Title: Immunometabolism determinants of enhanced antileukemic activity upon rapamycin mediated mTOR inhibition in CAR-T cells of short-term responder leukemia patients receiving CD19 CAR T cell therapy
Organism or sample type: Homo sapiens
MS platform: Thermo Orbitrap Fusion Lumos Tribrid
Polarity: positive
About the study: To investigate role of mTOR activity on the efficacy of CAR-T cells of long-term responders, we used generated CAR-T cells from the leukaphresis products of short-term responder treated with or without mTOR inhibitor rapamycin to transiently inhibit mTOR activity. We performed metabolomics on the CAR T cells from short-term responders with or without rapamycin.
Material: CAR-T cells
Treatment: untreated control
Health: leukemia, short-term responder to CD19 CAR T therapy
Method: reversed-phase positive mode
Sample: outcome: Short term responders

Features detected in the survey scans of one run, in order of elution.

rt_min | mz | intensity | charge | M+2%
1.18 | 409.9035 | 4.2e5 | - | -
1.18 | 380.9699 | 3.4e5 | - | -
1.18 | 479.0233 | 3.2e5 | - | -
1.18 | 573.8823 | 2.9e5 | - | -
1.19 | 352.1648 | 1.3e6 | - | -
1.19 | 310.0569 | 6.5e5 | - | -
1.19 | 290.0014 | 6.1e5 | - | -
1.19 | 244.8964 | 5.6e5 | - | -
1.19 | 152.0318 | 5.4e5 | - | -
1.19 | 332.0387 | 4.6e5 | - | -
1.19 | 431.9421 | 3.7e5 | - | -
1.20 | 205.0682 | 1.3e6 | - | -
1.20 | 261.0370 | 1.2e6 | - | -
1.20 | 153.1274 | 1.1e6 | - | -
1.20 | 309.1294 | 9.9e5 | 1 | -
1.20 | 270.0642 | 6.5e5 | - | -
1.20 | 338.9017 | 5.8e5 | - | -
1.20 | 400.0508 | 5.4e5 | - | -
1.20 | 288.0749 | 5.4e5 | - | -
1.20 | 409.9601 | 3.6e5 | - | -
1.20 | 100.9884 | 3.6e5 | - | -
1.21 | 196.9611 | 1.9e6 | - | -
1.21 | 240.9250 | 1.7e6 | - | -
1.21 | 278.8808 | 1.5e6 | - | -
1.21 | 600.8013 | 1.1e6 | - | -
1.21 | 398.8396 | 9.0e5 | - | -
1.21 | 458.8606 | 5.5e5 | - | -
1.21 | 520.0093 | 3.1e5 | - | -
1.22 | 502.8244 | 2.1e6 | - | -
1.22 | 622.7831 | 1.7e6 | - | -
1.22 | 742.7416 | 9.0e5 | - | -
1.22 | 137.1324 | 6.4e5 | - | -
1.22 | 524.8062 | 5.7e5 | - | -
1.22 | 518.7983 | 4.3e5 | - | -
1.22 | 720.7597 | 4.2e5 | - | -
1.22 | 644.7650 | 4.1e5 | - | -
1.22 | 578.8194 | 3.8e5 | - | -
1.22 | 638.7569 | 3.5e5 | - | -
1.22 | 758.7153 | 3.1e5 | - | -
1.22 | 145.0496 | 3.0e5 | - | -
